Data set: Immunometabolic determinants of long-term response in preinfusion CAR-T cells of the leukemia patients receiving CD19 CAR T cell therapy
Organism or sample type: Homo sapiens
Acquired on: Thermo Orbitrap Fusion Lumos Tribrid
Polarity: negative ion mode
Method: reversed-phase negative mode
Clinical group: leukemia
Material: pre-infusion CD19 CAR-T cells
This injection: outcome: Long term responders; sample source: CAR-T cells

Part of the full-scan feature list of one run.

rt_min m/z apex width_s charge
1.18 186.8661 1.4e5 12 -
1.18 498.7042 1.1e5 3 -
1.18 170.8713 1.0e5 28 -
1.18 126.8812 9.2e4 28 -
1.18 116.9328 8.6e4 3 -
1.18 496.7068 8.4e4 3 -
1.18 197.8957 8.2e4 8 -
1.18 617.9613 7.8e4 4 -
1.18 233.8606 6.9e4 12 -
1.18 194.9017 5.3e4 13 -
1.19 132.0129 1.0e5 3 -
1.19 189.9720 8.8e4 3 -
1.21 420.0226 3.3e5 3 -
1.21 559.0457 3.3e5 4 1
1.21 201.6852 3.3e5 7 -
1.21 442.0044 3.0e5 4 -
1.21 555.0043 2.4e5 4 -
1.21 390.0330 1.6e5 4 -
1.21 495.0016 1.6e5 4 -
1.21 487.9567 1.2e5 4 1
1.21 617.0047 9.8e4 4 -
1.21 579.0052 9.1e4 3 -
1.21 645.0983 8.9e4 2 -
1.21 102.9571 8.9e4 14 -
1.21 178.2920 8.9e4 4 -
1.21 550.9626 8.1e4 4 -
1.21 461.9633 8.1e4 5 -
1.21 132.8682 8.0e4 5 -
1.21 437.9629 7.7e4 3 -
1.21 499.9625 6.8e4 4 -
1.21 585.9332 6.8e4 4 -
1.21 121.0297 6.8e4 100 -
1.21 607.9159 6.4e4 3 -
1.21 236.8877 6.3e4 11 -
1.21 519.0030 5.9e4 3 -
1.21 525.9310 5.8e4 3 -
1.22 421.9710 3.5e5 3 1
1.22 431.1052 3.0e5 3 1
1.22 777.1624 2.8e5 3 -
1.22 493.0040 2.1e5 4 -
1.22 507.0743 2.1e5 4 -
1.22 409.0973 2.1e5 4 -
1.22 736.1383 2.1e5 3 1
1.22 779.1602 2.1e5 3 -
1.22 505.9459 2.0e5 3 -
1.22 433.0044 1.9e5 3 -
1.22 527.9752 1.8e5 4 1
1.22 781.2040 1.7e5 3 1
1.22 491.9983 1.7e5 4 -
1.22 808.3129 1.6e5 5 -
1.22 722.1218 1.5e5 3 -
1.22 308.0994 1.5e5 4 -
1.22 557.0014 1.5e5 4 -
1.22 839.1629 1.5e5 3 -
1.22 517.0046 1.5e5 3 -
1.22 277.7709 1.4e5 7 -
1.22 513.0612 1.2e5 3 -
1.22 503.0330 1.2e5 4 -
1.22 203.8435 1.2e5 15 -
1.22 279.7678 1.2e5 7 -
1.22 211.8311 1.2e5 9 -
1.22 399.0685 1.1e5 3 -
1.22 469.9697 1.1e5 2 -
1.22 741.1852 1.1e5 2 -
1.22 751.2149 1.0e5 2 -
1.22 428.0022 1.0e5 3 -
1.22 784.1216 1.0e5 2 -
1.22 497.9859 1.0e5 4 -
1.22 505.0303 9.5e4 3 -
1.22 457.0517 9.0e4 3 -
1.22 245.0434 8.7e4 3 -
1.22 787.1914 7.7e4 2 -
1.22 537.0640 7.6e4 3 -
1.22 463.9796 7.6e4 3 -
1.22 589.9751 7.5e4 4 -
1.22 530.9822 7.3e4 2 -
1.22 523.9338 7.2e4 3 -
1.22 772.1161 6.8e4 2 -
1.22 169.8345 6.4e4 4 -
1.22 699.2213 6.3e4 3 -
1.22 490.9632 6.2e4 3 -
1.22 439.9599 5.8e4 3 -
1.22 470.9789 5.7e4 3 -
1.22 498.9929 5.6e4 4 -
1.22 410.9333 5.6e4 4 -
1.22 571.1285 5.3e4 3 -
1.22 576.9867 5.3e4 3 -
1.22 134.8657 5.2e4 5 -
1.22 527.0339 5.1e4 3 -
1.22 609.9125 5.0e4 3 -
1.22 119.9473 4.9e4 5 -
1.22 201.6813 3.0e5 3 -
1.22 202.1055 2.8e5 3 -
1.22 202.1025 2.6e5 4 -
1.22 808.2860 1.1e5 5 -
1.22 385.0999 9.2e4 3 -
1.22 207.0508 6.7e4 13 -
1.22 375.0708 6.4e4 3 -
1.23 632.2059 1.6e5 3 1
1.23 187.8740 1.4e5 19 -
